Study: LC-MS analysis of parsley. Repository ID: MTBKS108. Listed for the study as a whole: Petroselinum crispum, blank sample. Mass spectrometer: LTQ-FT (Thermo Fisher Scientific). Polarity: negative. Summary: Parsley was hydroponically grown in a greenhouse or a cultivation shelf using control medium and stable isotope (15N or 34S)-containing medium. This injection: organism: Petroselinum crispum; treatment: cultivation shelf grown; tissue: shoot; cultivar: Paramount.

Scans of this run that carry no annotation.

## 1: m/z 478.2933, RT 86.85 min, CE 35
TALL (above 33% of base peak): 281.2952
SHORT (below 8%): 196.0454 / 214.0969

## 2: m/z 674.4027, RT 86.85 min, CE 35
TALL (above 33% of base peak): 215.0862 / 216.1245 / 279.3175 / 280.2832
MEDIUM (8-33%): 459.2040 / 476.3414 / 477.4558 / 637.2526
SHORT (below 8%): 197.1133 / 214.0648 / 251.0078 / 345.0622 / 349.0194 / 355.2721 / 409.0413 / 412.3508 / 431.6784 / 447.7210 / 497.3021 / 512.0168 / 529.5003 / 557.8679 / 591.2209 / 603.4070 / 610.9753 / 613.8307 / 628.3965 / 629.2382 / 657.3017

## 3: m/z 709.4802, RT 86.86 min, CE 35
TALL (above 33% of base peak): 279.2642
MEDIUM (8-33%): 447.3838
SHORT (below 8%): 359.1202 / 448.2770 / 553.2818 / 664.0478 / 666.1442 / 683.7687 / 692.6638

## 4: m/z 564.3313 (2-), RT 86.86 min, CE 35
TALL (above 33% of base peak): 504.3764
MEDIUM (8-33%): 269.1649 / 270.1460 / 432.3116
SHORT (below 8%): 240.2899 / 255.2324 / 279.2946 / 285.1639 / 392.2303 / 433.3770 / 465.2483 / 468.2584 / 473.9023 / 480.2290 / 517.8104 / 545.6061 / 554.7669

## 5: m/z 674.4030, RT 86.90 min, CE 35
TALL (above 33% of base peak): 215.1629 / 216.2143 / 279.3012
MEDIUM (8-33%): 363.1729 / 394.4392 / 476.3326 / 477.3930 / 629.2179 / 657.1563
SHORT (below 8%): 201.0734 / 328.2630 / 395.6527 / 411.8952 / 413.3411 / 422.1526 / 439.1758 / 445.2579 / 458.4211 / 469.1013 / 475.6967 / 487.1139 / 529.7338 / 533.2877 / 599.5270 / 617.0572 / 637.4700 / 639.6631 / 642.6837 / 643.3503 / 657.7758 / 658.6287

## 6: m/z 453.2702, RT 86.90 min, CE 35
TALL (above 33% of base peak): 407.3461
SHORT (below 8%): 255.1676 / 417.1946 / 435.1747

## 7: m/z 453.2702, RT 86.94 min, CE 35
TALL (above 33% of base peak): 407.3452
SHORT (below 8%): 256.2165 / 409.4906 / 435.2731

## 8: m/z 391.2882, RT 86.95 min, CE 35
TALL (above 33% of base peak): 345.2649
MEDIUM (8-33%): 373.2149
SHORT (below 8%): 255.2324 / 271.2816 / 316.8644 / 329.0723 / 337.3912 / 347.3727 / 354.8419 / 359.2924 / 369.0968 / 373.8367

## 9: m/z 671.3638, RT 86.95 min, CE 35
TALL (above 33% of base peak): 249.2131 / 262.9380 / 377.2159 / 498.3666 / 506.4033 / 544.1402 / 563.0912 / 611.4103 / 625.6895 / 627.1324 / 653.0253 / 653.7421 / 658.9727
MEDIUM (8-33%): 190.9822 / 252.9859 / 264.3199 / 323.3168 / 336.2537 / 392.4545 / 489.1887 / 523.4751 / 543.2950 / 551.2656 / 555.3303 / 576.3969 / 587.5178 / 603.6066 / 613.2674 / 621.1482 / 627.8567 / 639.5610 / 641.7924
SHORT (below 8%): 318.1568 / 343.3041 / 416.4678 / 640.9829

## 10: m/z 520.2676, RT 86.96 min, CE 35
TALL (above 33% of base peak): 433.3167
MEDIUM (8-33%): 502.5413
SHORT (below 8%): 152.9186 / 265.2645 / 293.0215 / 353.2211 / 415.3364 / 446.3754 / 448.1278 / 466.7054 / 474.2097 / 475.3890 / 476.3455 / 484.2086 / 501.6030 / 503.6875 / 504.4030

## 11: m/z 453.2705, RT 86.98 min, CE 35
TALL (above 33% of base peak): 407.3650
SHORT (below 8%): 255.3196 / 409.2608 / 435.0106

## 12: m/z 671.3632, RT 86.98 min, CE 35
TALL (above 33% of base peak): 249.2562 / 653.5327
MEDIUM (8-33%): 377.4595 / 401.3598 / 473.2296 / 543.1371 / 583.4620 / 603.3688 / 605.2469 / 607.0915 / 611.3836 / 625.0106 / 627.2188 / 652.6194 / 667.7768
SHORT (below 8%): 233.2945 / 262.9267 / 277.1660 / 291.2812 / 343.3930 / 393.4311 / 395.3986 / 415.4352 / 421.4531 / 487.1631 / 517.1607 / 523.1522 / 557.3187 / 568.6863 / 581.3898 / 591.7286 / 601.1157 / 630.3911

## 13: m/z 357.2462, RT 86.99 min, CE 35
TALL (above 33% of base peak): 339.3806
MEDIUM (8-33%): 285.3378 / 323.3672 / 341.4065
SHORT (below 8%): 157.0851 / 158.9812 / 173.0295 / 185.0967 / 187.1057 / 199.0783 / 201.2299 / 213.1741 / 215.1761 / 229.1482 / 231.1466 / 243.2484 / 255.1582 / 257.1219 / 258.9821 / 271.1627 / 283.1885 / 287.1336 / 299.0524 / 311.1285 / 313.2513 / 315.2394 / 321.3474 / 325.2646 / 329.2977 / 338.7462

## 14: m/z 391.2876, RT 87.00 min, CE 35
TALL (above 33% of base peak): 345.1622
MEDIUM (8-33%): 327.4070 / 373.4493
SHORT (below 8%): 191.0501 / 229.2572 / 305.1941 / 311.3860 / 337.2832 / 347.3683 / 355.3517 / 363.2958 / 372.7783 / 374.3525 / 375.2157

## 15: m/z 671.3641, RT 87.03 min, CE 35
TALL (above 33% of base peak): 377.3511 / 639.1916
MEDIUM (8-33%): 265.0983 / 279.0996 / 397.7448 / 471.0469 / 495.5812 / 498.1227 / 508.3032 / 533.4009 / 537.5714 / 551.4459 / 554.7950 / 569.7202 / 625.2263 / 626.5556 / 627.4323 / 652.7472 / 653.5005
SHORT (below 8%): 203.0511 / 242.8766 / 253.1689 / 262.9932 / 359.3497 / 383.9303 / 394.9703 / 411.0247 / 497.3398 / 559.7708 / 587.1309 / 595.1392 / 599.1586 / 633.5827 / 635.6677 / 643.5782 / 657.2131

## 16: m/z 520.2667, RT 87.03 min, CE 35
TALL (above 33% of base peak): 433.3649
SHORT (below 8%): 152.9117 / 415.4014 / 474.2919 / 476.5843 / 484.5021 / 485.2416 / 501.7653 / 502.5361 / 503.3535 / 505.5743

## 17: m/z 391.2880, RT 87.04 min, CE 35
TALL (above 33% of base peak): 345.2583
MEDIUM (8-33%): 327.3431 / 373.4463
SHORT (below 8%): 276.2626 / 319.3479 / 337.3141 / 347.4191 / 374.3163

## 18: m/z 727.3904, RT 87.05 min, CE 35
TALL (above 33% of base peak): 431.3417 / 663.5016 / 680.8641 / 681.6995
MEDIUM (8-33%): 233.1784 / 277.3057 / 336.3373 / 433.2495 / 447.3973 / 449.1940 / 495.1823 / 503.4642 / 513.1295 / 598.9485 / 643.0889 / 652.7661 / 699.1425 / 709.3500 / 723.0917
SHORT (below 8%): 249.2121 / 348.8999 / 365.1873 / 367.4345 / 385.9249 / 388.1702 / 430.4023 / 475.5820 / 482.3780 / 518.6034 / 530.5507 / 537.3585 / 555.4262 / 569.5661 / 573.6400 / 621.4595 / 691.1693

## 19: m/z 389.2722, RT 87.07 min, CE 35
TALL (above 33% of base peak): 371.2923
MEDIUM (8-33%): 372.4170 / 373.3177
SHORT (below 8%): 343.3448 / 345.2480 / 353.3706 / 355.3683

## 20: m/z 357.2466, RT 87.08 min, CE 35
TALL (above 33% of base peak): 339.2583
MEDIUM (8-33%): 341.2074
SHORT (below 8%): 142.9329 / 171.0876 / 173.1264 / 185.0586 / 187.1205 / 215.1390 / 217.0635 / 227.1509 / 229.0848 / 243.2731 / 257.3012 / 269.2432 / 271.2670 / 273.0482 / 285.3277 / 287.1663 / 295.3338 / 297.1066 / 299.1993 / 311.0556 / 313.2077 / 315.3219 / 321.2413 / 325.6908

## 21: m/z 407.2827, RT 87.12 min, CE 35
TALL (above 33% of base peak): 389.3710
SHORT (below 8%): 329.3041 / 343.4043

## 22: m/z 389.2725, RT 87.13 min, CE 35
TALL (above 33% of base peak): 371.3325
MEDIUM (8-33%): 343.0919 / 372.3844 / 373.4113
SHORT (below 8%): 118.9253 / 327.1411 / 352.9967 / 374.3238

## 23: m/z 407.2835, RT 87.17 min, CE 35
TALL (above 33% of base peak): 389.3571
MEDIUM (8-33%): 343.2879
SHORT (below 8%): 329.2103 / 361.0970

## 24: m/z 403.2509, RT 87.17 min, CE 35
TALL (above 33% of base peak): 339.2975 / 357.2685 / 385.2938
MEDIUM (8-33%): 152.9173 / 159.1454 / 219.2013 / 323.3357 / 343.2534 / 366.8192 / 387.4336
SHORT (below 8%): 135.1296 / 148.9504 / 150.9202 / 202.9299 / 206.1707 / 223.1830 / 257.0074 / 267.1175 / 271.1855 / 297.1493 / 301.1724 / 306.8932 / 313.1846 / 315.2780 / 316.3211 / 318.3063 / 319.1833 / 335.0518 / 358.8799 / 371.4144 / 375.2071

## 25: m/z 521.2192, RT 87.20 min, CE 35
TALL (above 33% of base peak): 433.2681 / 434.3593
MEDIUM (8-33%): 213.0028 / 235.0367 / 269.2142 / 270.0039 / 284.1838 / 311.2607 / 467.2877 / 475.0638 / 477.3039 / 502.3898 / 503.2427
SHORT (below 8%): 165.0938 / 176.1590 / 191.2023 / 192.9525 / 208.8329 / 215.1263 / 267.0613 / 278.1921 / 284.8110 / 293.1432 / 295.0256 / 313.1138 / 325.6712 / 353.1488 / 368.9290 / 376.7849 / 447.2466 / 449.1000 / 485.2717 / 493.7345 / 504.2675 / 505.2777 / 506.4048

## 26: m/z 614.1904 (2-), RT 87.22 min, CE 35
TALL (above 33% of base peak): 294.5604 / 295.4127 / 297.3480 / 307.0590 / 317.4055 / 319.2551 / 413.2807 / 418.4475 / 473.6919 / 499.3318 / 537.9564 / 559.2003 / 567.7321 / 595.4830
MEDIUM (8-33%): 291.4201 / 293.0415 / 300.3155 / 324.3999 / 345.1232 / 362.1493 / 367.4158 / 380.9626 / 423.4697 / 427.4432 / 448.6978 / 455.3332 / 503.2521 / 514.4299 / 526.2394 / 542.3655 / 554.0920 / 558.0781 / 568.4577 / 571.7318 / 578.6238 / 596.4050

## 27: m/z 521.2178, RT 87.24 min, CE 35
TALL (above 33% of base peak): 235.0989 / 284.2007 / 285.1658 / 433.4471 / 434.4069 / 467.4973 / 477.5618 / 502.6852 / 503.5182
MEDIUM (8-33%): 164.1281 / 174.8772 / 190.9600 / 199.0479 / 209.1622 / 212.8858 / 270.1132 / 311.2662 / 345.1613 / 453.4410 / 458.0901 / 475.4835 / 483.4211 / 504.5394 / 505.7610
SHORT (below 8%): 176.1937 / 189.1039 / 201.1858 / 267.2188 / 287.2075 / 294.0877 / 298.0000 / 321.3007 / 329.1417 / 370.2455 / 373.3392 / 465.0876

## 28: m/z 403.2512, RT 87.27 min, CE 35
TALL (above 33% of base peak): 152.9528 / 339.3460 / 357.3826 / 385.1227
MEDIUM (8-33%): 241.2757 / 285.3166 / 313.3079 / 359.0196 / 367.1364 / 375.1551
SHORT (below 8%): 135.1534 / 161.9498 / 172.8633 / 173.9830 / 185.2123 / 281.2218 / 299.2670 / 301.2694 / 315.0782 / 317.2114 / 318.8159 / 331.4006 / 345.4171 / 365.0678 / 385.7613 / 388.3452 / 397.0329

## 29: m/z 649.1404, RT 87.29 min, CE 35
TALL (above 33% of base peak): 605.2581
SHORT (below 8%): 246.9064 / 261.0729 / 293.0640 / 337.2623 / 353.2915 / 357.2344 / 375.4442 / 411.7161 / 415.3603 / 423.3828 / 462.3815 / 469.4905 / 479.5662 / 501.4612 / 512.9361 / 514.8792 / 547.2466 / 553.1682 / 565.1592 / 571.1650 / 580.4706 / 585.0885 / 588.2985 / 595.3549 / 602.6008 / 603.7430 / 612.9956 / 618.4903 / 620.8408 / 630.3412 / 631.4167

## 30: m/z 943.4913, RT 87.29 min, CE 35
TALL (above 33% of base peak): 479.4809 / 547.8017 / 883.6841 / 897.7696
MEDIUM (8-33%): 393.2611 / 417.3622 / 520.3610 / 657.5735 / 673.0480 / 683.6326 / 797.3757 / 869.3929 / 881.6544 / 897.0339 / 899.4656 / 924.1712
SHORT (below 8%): 725.3229 / 789.5499
